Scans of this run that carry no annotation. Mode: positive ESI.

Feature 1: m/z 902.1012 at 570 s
87.0439	11
175.1339	3
203.1309	2
258.1669	2
261.1784	2
337.1092	3
341.1930	3
417.2509	3
841.9127	3
842.2585	2
842.5963	2
878.5983	10
879.1033	7
879.6030	6
880.1102	2
899.1174	25
899.2661	2
899.4205	2
899.6233	33
900.1288	22
900.2799	3
902.1007	100

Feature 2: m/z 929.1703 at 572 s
81.0325	18
117.0917	46
157.1305	10
175.1332	27
233.1716	11
302.2149	12
313.2060	22
331.2103	11
337.1057	10
407.3003	9
447.2977	10
505.3318	12
563.3738	21
621.4248	13
622.4261	17
737.5112	13
738.5047	16
844.0556	15
845.1002	12
926.7074	12
927.1953	21
929.1707	100

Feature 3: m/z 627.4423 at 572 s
108.0882	69
175.1381	100
190.9057	64
208.9108	62
215.1417	77
233.1718	86
247.8306	80
248.1693	90
264.1712	62
302.2065	99
305.8715	67
306.2066	77
309.3039	64
345.2321	83
351.2241	84
389.2597	94
400.2622	80
505.3387	70
564.3795	79
621.4338	76
621.7627	68
625.4194	87

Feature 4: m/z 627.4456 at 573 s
101.0961	37
117.0903	72
186.1257	100
198.1274	38
215.1434	38
215.1641	33
315.1549	36
321.3278	53
371.2442	35
389.2475	36
445.2817	35
447.2904	46
467.3118	56
467.8094	36
563.3700	76
612.4161	37
625.3052	32
625.4117	38
625.4925	49
627.4464	38

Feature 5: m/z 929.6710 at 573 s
99.0793	20
117.0907	30
157.1034	14
173.1192	14
175.1284	12
231.1592	12
291.2177	20
361.2548	16
371.2400	12
389.2529	21
505.3387	27
563.3856	21
619.3928	12
621.4169	27
737.5005	18
795.5421	19
880.6116	16
911.6331	13
926.6972	18
927.7195	16
928.1556	28
929.6721	100

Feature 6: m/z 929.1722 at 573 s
87.0437	11
117.0923	20
157.1245	13
175.1372	13
186.1262	13
233.1759	16
244.1647	12
302.2174	16
337.1059	19
447.2946	24
505.3377	17
563.3835	29
679.4589	23
737.5024	26
738.4944	11
795.5491	15
796.5510	11
843.5605	13
853.5751	11
911.6254	14
926.6838	26
929.1723	100

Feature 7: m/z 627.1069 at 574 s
87.0421	36
117.0901	100
175.1314	53
197.1129	34
244.1698	95
273.1875	39
273.6942	35
302.1882	32
305.8709	31
314.2004	35
325.2256	38
371.2423	46
389.2498	46
401.1397	32
445.2745	33
447.2842	36
467.3014	58
552.8120	33
563.3793	44
621.4247	51
625.3958	35
625.4984	50

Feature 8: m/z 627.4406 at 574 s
81.0305	85
101.0930	59
108.0844	86
117.0915	71
175.1266	61
186.1250	100
190.9053	62
215.1482	68
233.1725	43
248.1681	55
255.1575	43
305.8857	61
325.2152	67
380.7579	45
408.7509	43
447.2869	56
466.8117	51
496.3307	86
554.3799	44
621.4297	59
625.3875	62
625.5015	85

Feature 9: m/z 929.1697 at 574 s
81.0323	11
87.0450	17
99.0830	11
117.0905	15
157.1207	13
175.1350	21
233.1822	14
313.2003	11
331.7366	11
505.3358	22
563.3757	26
621.4241	28
679.4608	28
737.4979	23
795.5456	15
853.5923	14
854.5884	12
911.6426	11
926.6662	14
927.1955	12
927.6567	15
929.1746	100

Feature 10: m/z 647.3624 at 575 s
254.9571	4
256.9555	3
337.1056	100
338.1053	6
645.4267	4
645.4905	4
647.3633	23

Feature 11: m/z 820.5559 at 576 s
81.0316	8
99.0819	6
115.0789	5
117.0887	9
142.9398	6
157.1190	10
206.1367	5
215.1543	6
233.1794	6
313.2030	5
764.1990	11
764.5320	13
764.8545	12
765.2098	6
797.5448	6
798.0454	12
816.5726	11
817.0760	6
817.7156	5
818.0817	18
818.5801	36
820.5546	100

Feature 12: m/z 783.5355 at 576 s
87.0444	23
99.0793	13
157.1192	8
233.1723	9
267.8592	7
408.2753	8
467.3088	7
503.3208	7
545.3624	8
554.3778	7
613.3378	8
621.4161	8
757.5123	8
779.5146	14
779.8942	8
780.5064	10
781.2050	15
781.2430	10
781.5338	18
781.8099	7
781.8829	39
783.5382	100

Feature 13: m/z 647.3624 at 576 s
117.0913	2
162.9051	2
337.1046	100
338.1087	10
644.4677	3
647.3578	15

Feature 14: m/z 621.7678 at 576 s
117.0913	8
175.1318	11
206.1351	10
215.1425	12
233.1763	9
273.1908	8
313.1978	12
325.2166	11
331.2246	8
380.2377	7
389.2524	18
429.2877	7
438.2973	9
439.2905	10
447.2756	10
495.8154	8
496.8284	8
513.2509	12
573.3757	13
603.4122	8
619.3685	100
619.4323	24

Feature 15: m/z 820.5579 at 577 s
87.0420	5
99.0798	8
108.0872	6
117.0896	8
175.1334	8
206.1378	5
233.1751	10
291.2207	5
337.1073	7
764.1906	15
764.4749	6
764.5286	19
764.8564	12
765.1884	6
797.5495	14
798.0421	5
817.5446	5
817.6097	7
817.6564	9
818.0763	21
818.5732	24
820.5518	100

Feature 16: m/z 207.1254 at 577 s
83.0596	4
124.0876	16
125.0609	2
148.0860	28
149.0910	2
150.1265	2
160.0612	3
165.0772	1
165.1144	70
166.0986	25
167.1008	4
168.1055	2
207.1239	100

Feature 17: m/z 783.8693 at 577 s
87.0453	15
101.0714	8
101.0939	6
157.1293	10
175.1442	6
286.8520	6
445.2369	9
447.3128	7
467.8226	6
496.3276	10
505.3363	6
621.4163	8
679.4548	7
776.8878	12
780.5259	7
780.9123	6
781.2229	14
781.5500	19
781.8768	27
782.1549	8
782.2150	24
783.8725	100

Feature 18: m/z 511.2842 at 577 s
89.0585	8
121.1030	8
142.9388	100
144.9369	19
177.1118	8
189.1661	4
195.0034	7
207.1268	6
227.2175	4
231.0568	5
239.9932	6
254.2429	5
271.2745	6
338.3453	4
346.1420	7
391.2497	4
461.2004	5
465.3806	4
474.2849	5
508.6014	12
509.4993	6
509.5421	6

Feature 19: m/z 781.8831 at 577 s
81.0688	19
87.0435	31
99.0810	26
101.0704	21
117.0896	42
157.1184	17
175.1343	40
186.1244	33
215.1452	21
305.8753	17
345.2391	18
409.2549	16
496.3258	16
505.3297	16
525.3578	19
526.3482	22
737.4976	22
738.4972	18
779.4850	24
779.5414	25
779.8805	47
781.8778	100

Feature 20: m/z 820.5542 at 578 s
87.0448	7
99.0798	6
117.0920	10
157.1215	14
175.1319	8
206.1368	11
233.1742	6
337.1043	10
742.4905	6
764.1896	8
764.5382	10
765.1837	9
769.0352	7
775.5263	9
797.5502	17
800.0550	6
816.5779	7
817.5958	7
818.0849	19
818.4987	5
818.5734	29
820.5538	100

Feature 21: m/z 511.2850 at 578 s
95.0874	5
115.0686	5
142.9389	100
144.9346	7
145.1028	5
160.9521	9
190.9044	7
254.2473	5
283.1731	5
284.1879	7
396.3742	5
427.1964	6
430.2868	5
489.3548	4
508.2945	5
508.5513	6
508.6019	11
508.9507	5
509.2620	6
509.5044	10
509.5852	14
511.2854	13

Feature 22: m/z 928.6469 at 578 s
87.0452	36
117.0908	11
175.1348	10
256.1203	10
316.2058	10
337.1066	16
389.2486	11
505.3432	15
533.3269	11
563.3756	12
621.4117	17
679.4433	11
844.0750	10
907.6104	18
908.1219	20
908.6263	26
909.1207	10
911.6240	11
925.6674	12
926.1588	10
926.7021	9
928.6484	100

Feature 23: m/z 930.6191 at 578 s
87.0428	8
101.0956	2
115.0765	2
117.0914	6
203.1286	3
233.1812	2
563.3755	3
679.4570	3
795.5468	3
796.5493	2
907.6182	7
908.1288	6
908.6234	3
909.6266	2
911.6298	2
926.5358	2
926.6707	2
927.1976	2
928.1415	20
928.6439	32
929.0737	2
930.6191	100

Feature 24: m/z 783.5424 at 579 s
81.0310	5
87.0476	9
99.0817	7
117.0881	6
157.1220	5
175.1346	5
233.1754	5
305.8702	6
325.2168	5
368.3071	4
380.2446	7
447.2957	7
583.3922	9
679.4476	6
779.5114	8
780.2360	5
780.5168	7
780.5577	13
781.2119	11
781.5427	21
781.8916	30
783.5357	100

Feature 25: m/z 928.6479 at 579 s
87.0442	55
117.0884	10
203.1281	11
311.1943	9
337.1109	17
417.2567	14
429.2769	10
475.2940	10
563.3808	9
737.4967	10
795.5352	9
843.5679	11
857.0729	9
907.6169	37
908.1098	17
908.6169	17
909.1147	20
924.6083	12
925.6226	10
925.6682	14
926.1865	12
928.6448	100

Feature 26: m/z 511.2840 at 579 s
77.0615	6
87.0435	5
93.0706	5
95.0874	5
117.0931	4
142.9385	100
144.9330	15
160.9484	4
175.9528	6
189.1644	5
253.2614	10
254.2477	9
282.2784	9
441.4149	9
465.3785	6
493.3836	6
508.5827	16
509.2535	7
509.4167	5
509.5010	8
509.5896	12
511.2864	19

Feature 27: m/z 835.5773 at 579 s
87.0447	30
99.0804	13
115.0764	16
117.0917	27
175.1320	22
186.1234	20
233.1763	20
438.2907	18
447.3005	15
467.3168	14
496.8300	14
525.8513	15
554.3653	12
621.4096	20
679.4657	13
783.5353	26
783.8709	20
784.2111	16
833.0984	18
833.5609	13
833.6084	17
835.5739	100

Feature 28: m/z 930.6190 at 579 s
87.0435	6
99.0821	2
101.0989	2
117.0901	2
287.1860	2
505.3415	2
737.4960	2
853.5746	2
879.5966	2
907.6155	5
908.1099	5
908.6266	4
909.1237	2
926.1649	2
926.6476	2
927.1823	2
927.6888	2
928.1412	29
928.5589	2
928.6440	31
929.0779	2
930.6205	100

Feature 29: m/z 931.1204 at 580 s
87.0443	7
117.0940	1
175.1333	2
200.1198	2
203.1266	3
204.1327	2
241.1054	1
261.1696	1
342.7530	1
844.5849	1
907.6223	6
908.1252	6
908.6291	4
926.6782	2
927.6008	1
928.0433	2
928.1458	30
928.6414	29
928.8632	1
929.1483	17
929.5637	2
931.1201	100

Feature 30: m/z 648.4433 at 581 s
99.0793	3
117.0893	5
215.1439	2
236.9464	2
302.2093	3
337.1044	100
338.1084	16
339.1168	2
646.4277	5
648.4418	35

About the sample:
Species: Homo sapiens
Acquired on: maXis
Preparation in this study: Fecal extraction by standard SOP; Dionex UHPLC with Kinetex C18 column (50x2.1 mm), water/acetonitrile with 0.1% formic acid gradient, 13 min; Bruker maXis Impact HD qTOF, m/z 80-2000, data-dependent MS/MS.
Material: feces
Data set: Danone fermentation study
Accession: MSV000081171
